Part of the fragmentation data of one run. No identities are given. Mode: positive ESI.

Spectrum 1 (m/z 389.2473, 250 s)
Ion m/z,Relative
389.2475,100
387.2658,3
387.2295,2
387.1750,2
373.1895,2
329.1233,1
287.0703,1
283.0859,1
273.1012,1
251.1218,2
247.0869,2
245.1377,2
243.0856,1
235.0911,1
233.0755,1
229.0678,1
227.1263,2
217.0779,1
177.1389,1
125.0964,1
107.0470,1
105.0328,1

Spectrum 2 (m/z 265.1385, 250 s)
Ion m/z,Relative
265.1380,100
263.1224,40
263.0736,20
259.0789,23
249.1419,96
247.0859,27
234.1088,19
221.1049,21
218.1906,38
215.0237,36
203.0572,19
197.0112,29
171.0297,19
163.0008,31
153.1362,36
137.0573,23
133.1018,19
107.0487,20
105.0312,21
98.9829,21
91.0541,39
84.9603,20

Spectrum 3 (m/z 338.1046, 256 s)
Ion m/z,Relative
338.1050,13
336.2511,3
336.1827,100
335.1800,44
321.2529,4
320.2226,4
319.2355,5
294.9159,5
289.0926,10
271.0825,8
258.9603,5
253.0738,4
245.0713,3
229.0748,3
217.0720,3
215.0208,7
197.0114,6
179.0012,3
151.1175,3
149.0966,3
135.0800,3
125.0943,3

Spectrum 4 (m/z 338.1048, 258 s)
Ion m/z,Relative
338.1042,10
336.2430,3
336.1827,100
335.1788,38
321.2489,6
320.2176,3
290.2077,4
289.0918,2
271.0812,2
243.0854,2
221.1584,2
215.0218,5
190.1211,2
177.0884,2
163.0740,3
159.0771,2
151.1192,3
135.0041,2
123.0760,2
107.0875,2
105.0694,2
105.0316,2

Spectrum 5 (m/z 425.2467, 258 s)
Ion m/z,Relative
425.2492,100
423.2305,100
422.2202,19
405.2682,11
351.2064,12
267.1193,15
253.1056,7
253.0704,8
245.1363,8
231.1187,9
231.0966,7
227.1241,8
213.1094,9
209.0772,18
183.0609,8
180.0964,8
163.0728,11
157.0843,7
125.0956,17
114.0623,7
109.1010,8
105.0336,11

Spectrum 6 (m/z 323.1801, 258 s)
Ion m/z,Relative
323.1794,100
321.1650,78
321.1272,27
306.2080,11
305.2122,5
305.1635,8
277.1774,7
197.0103,6
195.0923,6
192.0995,5
178.9981,6
173.1319,6
167.0692,5
156.0090,5
139.0729,5
137.0937,6
119.0845,6
107.0830,5
107.0490,7
105.0326,6
95.0833,7
92.0488,6

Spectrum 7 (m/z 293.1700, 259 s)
Ion m/z,Relative
293.1695,45
291.2089,9
291.1607,13
278.2304,12
277.2247,100
274.2139,11
249.2286,9
233.0715,5
221.0656,6
215.0211,21
209.1180,6
197.0085,11
191.1065,6
178.9987,10
166.1441,8
149.0953,11
147.1127,7
145.0995,5
135.1160,5
125.0573,20
123.0797,6
121.1008,5

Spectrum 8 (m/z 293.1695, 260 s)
Ion m/z,Relative
293.1708,46
291.1505,8
291.1129,7
278.2267,11
277.2253,100
274.2125,11
249.2291,9
233.0732,8
221.0666,11
215.0218,19
209.1154,8
203.0586,8
197.0115,13
179.1508,6
178.9991,8
166.1458,8
163.1106,7
152.1326,7
149.0948,6
125.0596,15
123.0785,6
109.0996,8

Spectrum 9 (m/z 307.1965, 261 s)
Ion m/z,Relative
305.1713,2
290.2090,3
289.2218,3
247.1790,16
215.0208,3
183.1183,7
182.1162,100
180.0999,4
165.0906,3
164.1059,15
149.0584,2
136.1108,4
126.0905,8
123.0991,6
123.0774,2
122.0952,71
119.0839,4
108.0786,3
105.0685,3
105.0318,2
93.0696,2
83.0848,7

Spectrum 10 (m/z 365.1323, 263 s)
Ion m/z,Relative
365.1330,100
363.2099,76
363.1712,36
349.2519,10
349.1942,17
347.1803,7
279.1537,9
263.0808,7
259.1305,19
259.0797,7
251.1231,8
249.1420,9
243.0967,11
215.0552,9
215.0204,9
209.1148,11
195.1019,8
180.0971,10
149.0567,10
121.1007,7
119.0853,9
107.0853,9

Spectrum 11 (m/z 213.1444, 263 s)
Ion m/z,Relative
203.0584,4
201.0392,4
193.0371,5
189.0426,7
175.0277,4
171.0321,5
157.0138,4
150.0609,10
149.0577,51
149.0111,6
135.1149,8
133.0989,9
107.0855,6
106.0352,5
105.0672,5
105.0327,100
95.0856,5
95.0482,15
93.0689,5
91.0546,8
84.9590,5
77.0369,6

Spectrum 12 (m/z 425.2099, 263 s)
Ion m/z,Relative
425.2098,100
423.2283,23
422.2214,6
351.2134,3
291.1091,4
273.0997,4
269.1743,4
269.1013,3
263.0760,3
261.1104,2
245.1366,3
245.0685,3
237.1545,3
231.0532,3
227.1267,4
209.0751,5
189.1115,2
167.0658,3
149.1313,3
125.0938,4
107.0853,3
95.0850,3

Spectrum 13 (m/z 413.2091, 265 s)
Ion m/z,Relative
413.2091,100
411.2835,12
411.1940,35
411.1619,17
410.2847,12
410.2555,6
410.2157,3
393.2673,4
367.1738,6
351.1382,10
349.1651,3
291.1186,8
285.1077,3
261.1032,3
247.0796,4
245.0678,5
229.0734,3
229.0376,3
217.0739,3
149.0957,6
131.0849,6
107.0846,3

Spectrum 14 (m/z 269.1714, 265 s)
Ion m/z,Relative
267.2051,26
267.1544,100
249.1423,24
215.0181,14
197.0103,13
159.1172,15
155.0363,7
149.1323,13
149.0601,11
145.0997,8
135.1130,7
133.0992,13
131.0830,13
121.0998,7
117.0690,7
109.0630,7
107.0854,8
105.0677,10
105.0336,30
95.0849,12
91.0537,13
81.0674,10

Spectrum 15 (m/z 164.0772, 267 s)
Ion m/z,Relative
141.0236,1
119.0005,2
106.0369,9
105.0335,100
96.0500,3
95.0478,27
84.9581,4
78.0430,2
77.0378,16

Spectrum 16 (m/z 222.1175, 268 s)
Ion m/z,Relative
217.0719,57
213.0771,67
203.0554,24
199.0647,25
195.0681,38
193.0376,16
185.0471,15
175.0272,25
174.9829,16
171.0300,18
167.0210,64
159.0315,18
155.0365,32
149.0108,100
137.0259,31
131.0003,96
128.9846,24
119.0135,18
112.9900,36
110.9743,19
105.0329,17
98.9753,22

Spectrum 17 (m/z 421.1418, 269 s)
Ion m/z,Relative
421.1417,100
419.2358,16
335.1786,2
333.0914,2
313.0888,3
295.0808,3
287.1138,4
277.2127,2
269.1733,4
269.1025,2
261.1040,3
258.0979,4
229.1406,4
215.0203,5
197.0100,4
173.1158,3
163.0735,2
155.1047,3
149.1309,2
109.0994,2
105.0316,9
93.0681,2

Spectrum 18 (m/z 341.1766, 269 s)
Ion m/z,Relative
313.0952,23
295.0822,24
293.2212,23
288.1139,22
287.1134,100
271.1182,45
269.1032,82
247.0829,53
229.0717,23
222.1158,49
215.0196,48
213.1140,21
197.0110,43
194.1045,19
178.9998,18
167.0205,66
163.0736,56
161.0625,20
149.0107,97
131.0001,62
109.1003,36
105.0321,85

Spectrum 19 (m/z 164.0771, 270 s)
Ion m/z,Relative
106.0366,9
105.0333,100
96.0513,2
95.0480,27
78.0408,2
77.0380,21

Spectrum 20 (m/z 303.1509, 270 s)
Ion m/z,Relative
287.1134,18
261.0990,9
251.1017,8
247.0818,17
243.0567,28
229.0704,8
216.0242,10
215.0199,54
209.0690,17
203.0311,13
197.0091,55
191.0567,9
179.0001,31
164.0768,8
163.0741,14
160.9878,11
151.0271,8
130.9992,8
123.0796,11
106.0360,12
105.0318,100
95.0842,8

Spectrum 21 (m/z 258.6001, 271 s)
Ion m/z,Relative
233.0303,5
229.0348,4
216.0239,9
215.0202,100
211.0265,6
209.0678,3
198.0135,6
197.0100,66
193.0151,4
191.0563,4
180.0030,4
178.9998,40
163.0735,16
160.9895,16
151.0261,3
133.0159,5
130.9994,4
115.0046,3
106.0352,6
105.0323,76
95.0480,7
77.0382,4

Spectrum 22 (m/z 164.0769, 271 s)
Ion m/z,Relative
106.0364,10
105.0332,100
96.0510,2
95.0479,26
78.0407,1
77.0378,20

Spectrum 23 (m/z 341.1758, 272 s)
Ion m/z,Relative
321.2498,9
313.0925,14
271.1197,9
258.0964,15
253.0154,11
247.0842,19
243.0608,20
241.0634,9
222.1183,9
215.0212,46
209.0246,24
201.0291,10
197.0103,28
179.0005,17
167.0202,15
163.0741,65
161.0644,11
149.0098,19
145.1000,9
131.0000,15
109.0995,12
105.0323,100

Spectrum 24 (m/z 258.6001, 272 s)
Ion m/z,Relative
233.0305,6
229.0352,5
216.0229,9
215.0201,100
211.0254,6
209.0671,4
198.0132,6
197.0101,70
193.0154,5
191.0568,5
180.0027,3
178.9999,42
163.0735,16
160.9891,18
151.0261,4
149.0091,3
133.0155,6
131.0007,4
106.0358,8
105.0323,77
95.0481,6
77.0380,3

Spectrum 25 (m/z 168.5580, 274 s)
Ion m/z,Relative
151.0259,6
149.0112,10
133.0158,24
130.9992,15
115.0057,15
112.9904,21
106.0336,5
105.0332,100
102.9671,3
95.0492,31
84.9591,22
77.0379,24
56.9661,5

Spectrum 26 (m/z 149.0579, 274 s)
Ion m/z,Relative
105.0328,100
105.0085,5
96.0504,6
95.0471,24
77.0380,20

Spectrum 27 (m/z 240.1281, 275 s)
Ion m/z,Relative
164.0773,3
163.0737,22
123.0426,2
106.0357,11
105.0321,100
95.0480,6
77.0380,4

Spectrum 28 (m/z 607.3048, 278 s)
Ion m/z,Relative
607.3045,8
389.2042,3
388.2034,23
387.1998,100
371.1943,1
370.1936,8
369.1901,37
367.2033,2
366.1352,3
365.1302,2
353.2220,1
352.1819,2
351.1791,10
333.1698,2
288.1165,2
287.1124,10
277.2126,2
269.1024,7
261.1078,3
251.0930,2
247.0806,2
180.0994,1

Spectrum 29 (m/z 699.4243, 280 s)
Ion m/z,Relative
699.4236,14
391.1937,1
389.2042,4
388.2033,21
387.2000,100
371.1961,2
370.1935,9
369.1899,41
368.2075,1
367.2038,4
354.2295,1
353.2253,3
351.1785,4
287.1133,4
269.1028,2
247.0815,1

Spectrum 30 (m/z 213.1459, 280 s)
Ion m/z,Relative
193.0345,7
150.0607,5
149.1310,9
149.0583,34
146.9960,6
135.1148,8
133.0999,14
131.0832,17
128.9852,7
121.1000,7
119.0833,5
110.9721,6
107.0836,25
105.0674,20
105.0330,100
95.0845,22
95.0476,12
93.0683,21
91.0528,33
81.0692,39
79.0528,21
67.0535,9

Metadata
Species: Homo sapiens
MS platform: impact
Sample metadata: material: feces; clinical group: type 1 diabetes; method: C18 reverse phase, positive ESI, Bruker Maxis Impact; extract: methanol-water (1:1)
Dataset: SEED Grants - - Fecal
Keywords: GNPS, SEED Grants, Metabolomics, Fecal
